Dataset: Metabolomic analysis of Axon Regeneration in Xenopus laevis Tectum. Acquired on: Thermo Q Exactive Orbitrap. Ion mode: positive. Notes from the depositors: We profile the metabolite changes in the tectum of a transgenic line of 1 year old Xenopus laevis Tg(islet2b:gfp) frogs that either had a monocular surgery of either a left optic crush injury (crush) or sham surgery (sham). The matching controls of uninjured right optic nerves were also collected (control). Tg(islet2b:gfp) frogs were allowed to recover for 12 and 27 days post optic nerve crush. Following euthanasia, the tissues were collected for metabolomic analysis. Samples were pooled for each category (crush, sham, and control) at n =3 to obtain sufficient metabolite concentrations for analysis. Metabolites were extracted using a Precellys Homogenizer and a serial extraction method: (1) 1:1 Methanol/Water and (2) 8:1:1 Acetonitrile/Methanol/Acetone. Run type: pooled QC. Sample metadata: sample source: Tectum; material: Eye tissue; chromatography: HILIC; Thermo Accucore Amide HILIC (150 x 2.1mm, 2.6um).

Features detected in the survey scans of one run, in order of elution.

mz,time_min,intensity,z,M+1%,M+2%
132.003,13.27,2.8e4,-,-,-
713.442,13.27,2.8e4,1,29,-
173.078,13.27,2.7e4,-,-,-
158.154,13.27,2.7e4,-,-,-
391.192,13.27,2.6e4,-,-,-
509.286,13.27,2.6e4,-,-,-
349.182,13.29,5.4e4,1,14,-
182.190,13.29,5.2e4,-,-,-
233.201,13.29,3.0e4,-,-,-
274.170,13.31,4.7e4,-,-,-
100.112,13.34,3.5e4,-,-,-
144.982,13.36,2.6e5,1,4,41
83.061,13.39,3.4e5,-,-,-
79.990,13.39,2.4e5,1,3,10
95.061,13.39,7.3e4,-,-,-
81.045,13.39,4.2e4,-,-,-
87.092,13.39,3.6e4,-,-,-
121.016,13.39,2.9e4,-,-,-
215.125,13.48,7.8e4,-,-,-
118.086,13.50,3.0e4,-,-,-
88.112,13.52,1.1e5,-,-,-
79.990,13.52,4.1e4,-,-,-
352.181,13.53,3.2e5,1,24,2
102.092,13.53,3.1e5,1,6,-
279.092,13.53,2.7e5,1,18,-
144.982,13.53,2.6e5,1,4,46
273.166,13.53,2.2e5,1,12,-
113.107,13.53,2.1e5,-,-,-
215.125,13.53,1.4e5,-,-,-
324.150,13.53,1.3e5,-,-,-
353.144,13.53,1.2e5,-,-,-
313.197,13.53,1.0e5,1,18,-
132.102,13.53,9.4e4,-,-,-
217.104,13.53,9.1e4,1,10,-
277.113,13.53,6.6e4,1,21,-
126.128,13.53,6.3e4,-,-,-
346.309,13.53,5.8e4,-,-,-
255.156,13.53,5.8e4,1,10,-
130.159,13.53,5.7e4,-,-,-
261.130,13.53,5.5e4,-,-,-
286.337,13.53,5.3e4,-,-,-
337.145,13.53,5.3e4,-,-,-
305.156,13.53,5.3e4,-,-,-
308.242,13.53,4.9e4,1,14,-
257.302,13.53,4.8e4,1,7,-
240.180,13.53,4.4e4,-,-,-
153.138,13.53,4.4e4,1,11,-
342.336,13.53,4.2e4,1,18,-
336.273,13.53,4.0e4,1,21,-
532.383,13.53,3.8e4,1,31,-
119.118,13.53,3.6e4,-,-,-
205.191,13.53,3.6e4,1,9,-
318.278,13.53,3.5e4,-,-,-
226.951,13.53,3.5e4,-,-,-
250.201,13.53,3.4e4,-,-,-
349.182,13.53,3.3e4,1,21,-
270.278,13.53,3.0e4,-,-,-
141.138,13.53,3.0e4,-,-,-
493.312,13.53,3.0e4,-,-,-
361.365,13.53,2.9e4,1,18,-
150.127,13.53,2.9e4,-,-,-
114.128,13.53,2.7e4,-,-,-
371.091,13.53,2.6e4,-,-,-
202.180,13.53,2.6e4,-,-,-
222.169,13.53,2.6e4,-,-,-
83.061,13.58,1.2e5,1,3,-
79.990,13.58,9.3e4,-,-,-
87.100,13.58,5.2e4,-,-,-
100.112,13.58,4.1e4,-,-,-
95.061,13.58,2.9e4,-,-,-
123.079,13.58,2.8e4,-,-,-
332.330,13.60,4.5e5,1,24,3
304.299,13.60,3.2e5,1,20,-
298.310,13.60,3.1e5,1,19,-
256.299,13.60,2.4e5,1,18,-
273.166,13.60,2.1e5,1,14,-
282.315,13.60,2.0e5,1,20,-
146.117,13.60,1.9e5,1,8,-
167.154,13.60,1.8e5,1,10,12
113.107,13.60,1.7e5,1,7,-
263.088,13.60,1.3e5,1,19,-
118.123,13.60,1.1e5,1,7,-
300.325,13.60,1.0e5,1,20,-
313.198,13.60,1.0e5,1,17,-
360.361,13.60,9.9e4,1,31,-
353.144,13.60,9.9e4,1,29,-
217.104,13.60,9.1e4,-,-,-
215.125,13.60,9.1e4,1,13,-
203.175,13.60,8.8e4,1,13,-
132.102,13.60,8.4e4,1,10,11
155.144,13.60,8.2e4,1,7,-
125.107,13.60,7.3e4,-,-,-
277.113,13.60,6.4e4,1,20,-
126.128,13.60,6.1e4,1,10,-
111.092,13.60,5.9e4,-,-,-
261.130,13.60,5.7e4,-,-,-
305.156,13.60,5.5e4,-,-,-
255.156,13.60,5.3e4,1,13,-
116.107,13.60,5.2e4,-,-,-
353.185,13.60,5.2e4,-,-,-
